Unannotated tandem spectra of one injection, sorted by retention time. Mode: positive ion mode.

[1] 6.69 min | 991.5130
[645.2326,100.0], [923.5305,49.5], [924.5354,47.4], [646.2336,47.3], [607.1921,39.2], [885.4872,34.4], [608.2106,21.5], [551.2155,18.9], [595.2047,18.6], [886.5119,16.2], [925.5504,13.7], [552.2158,7.2], [601.2488,6.1], [627.2368,5.4]

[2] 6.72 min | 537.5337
[282.2834,100.0], [281.2947,36.4], [299.3053,31.3], [283.2820,26.9], [537.5353,10.9], [129.9891,5.4], [300.3128,5.0], [282.2490,4.8], [119.0869,4.7], [145.1031,3.9], [445.3864,3.8], [265.9642,2.9], [123.1178,2.3]

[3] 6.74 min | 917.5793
[503.2434,100.0], [607.2530,69.4], [579.2608,67.2], [606.2478,57.3], [639.2824,46.5], [565.2452,46.2], [885.5523,43.9], [504.2473,40.0], [547.2333,38.9], [580.2668,36.3], [886.5577,34.7], [552.2745,34.4], [917.5854,31.1], [566.2468,24.9]

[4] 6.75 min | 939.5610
[629.2379,100.0], [630.2406,49.9], [137.0598,26.7], [553.2186,24.6], [556.1935,23.7], [277.1843,18.5], [597.4992,16.0], [585.2573,15.9], [661.2711,14.0], [908.5547,12.8], [557.2090,11.6], [613.4561,6.3], [586.2601,6.3], [81.0707,6.1]

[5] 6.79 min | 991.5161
[645.2318,100.0], [923.5286,50.0], [924.5316,40.8], [646.2363,40.2], [607.1917,34.4], [595.1950,19.0], [551.2048,18.7], [885.4874,17.8], [886.5099,13.2], [608.2081,12.5], [596.2101,9.0], [627.2329,8.9], [601.2562,4.7], [589.1890,3.9]

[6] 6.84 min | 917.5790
[606.2477,100.0], [607.2530,87.8], [547.2341,48.4], [885.5549,39.4], [503.2452,34.8], [886.5557,34.3], [608.2584,22.6], [579.2621,22.0], [639.2811,19.0], [575.2285,18.4], [548.2358,17.2], [546.2278,14.9], [504.2459,14.2], [917.5749,14.2]

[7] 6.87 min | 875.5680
[423.2173,100.0], [569.2759,74.6], [424.2206,43.5], [570.2894,37.6], [597.2852,36.0], [496.2524,34.2], [495.2476,24.4], [481.2330,24.2], [847.5862,11.8], [596.2770,10.8], [555.2678,10.5], [523.2377,10.2], [95.0866,9.5], [437.2372,8.6]

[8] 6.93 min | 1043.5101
[553.2210,100.0], [554.2240,45.6], [629.2394,16.8], [907.5336,16.1], [525.2262,14.3], [908.5569,9.7], [526.2363,3.5], [630.2505,2.9], [909.5576,2.2]

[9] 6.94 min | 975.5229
[553.2209,100.0], [554.2246,40.0], [575.2030,13.1], [525.2258,12.4], [907.5367,11.5], [629.2363,9.7], [908.5385,8.7], [576.2028,5.8], [526.2303,5.4], [630.2384,4.8], [555.2369,3.2], [524.2286,3.0], [633.2194,3.0], [553.0990,2.7]

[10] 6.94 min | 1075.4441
[553.2206,100.0], [554.2259,38.9], [629.2395,12.7], [907.5485,11.9], [525.2363,11.4], [908.5519,10.2], [526.2352,5.3], [555.2346,2.4], [1042.1271,2.3], [696.8298,2.1]

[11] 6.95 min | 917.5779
[606.2479,100.0], [607.2529,81.9], [547.2336,39.4], [885.5520,36.6], [886.5535,28.1], [608.2583,25.0], [503.2451,22.7], [639.2780,19.7], [546.2277,18.5], [579.2650,14.2], [575.2280,13.7], [531.2373,13.4], [548.2404,13.1], [502.2363,12.1]

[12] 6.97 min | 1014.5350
[553.2217,100.0], [554.2211,29.6], [525.2350,14.8], [629.2486,13.3], [908.5601,11.8], [907.5527,10.8], [575.2091,9.6], [961.4078,3.9], [945.5951,3.3], [945.4053,3.1], [193.0890,2.8], [94.0002,2.8], [647.9672,2.8]

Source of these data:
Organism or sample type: Zea mays with Bacillus subtilis
Instrument: Q-Exactive
Study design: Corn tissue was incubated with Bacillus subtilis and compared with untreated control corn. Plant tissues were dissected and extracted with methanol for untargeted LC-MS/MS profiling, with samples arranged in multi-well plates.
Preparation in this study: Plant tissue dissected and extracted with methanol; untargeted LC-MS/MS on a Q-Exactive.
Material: corn plant tissue
Treatment: Bacillus subtilis inoculation
Extract: methanol
Dataset: Corn-Bacillus Interaction V
Repository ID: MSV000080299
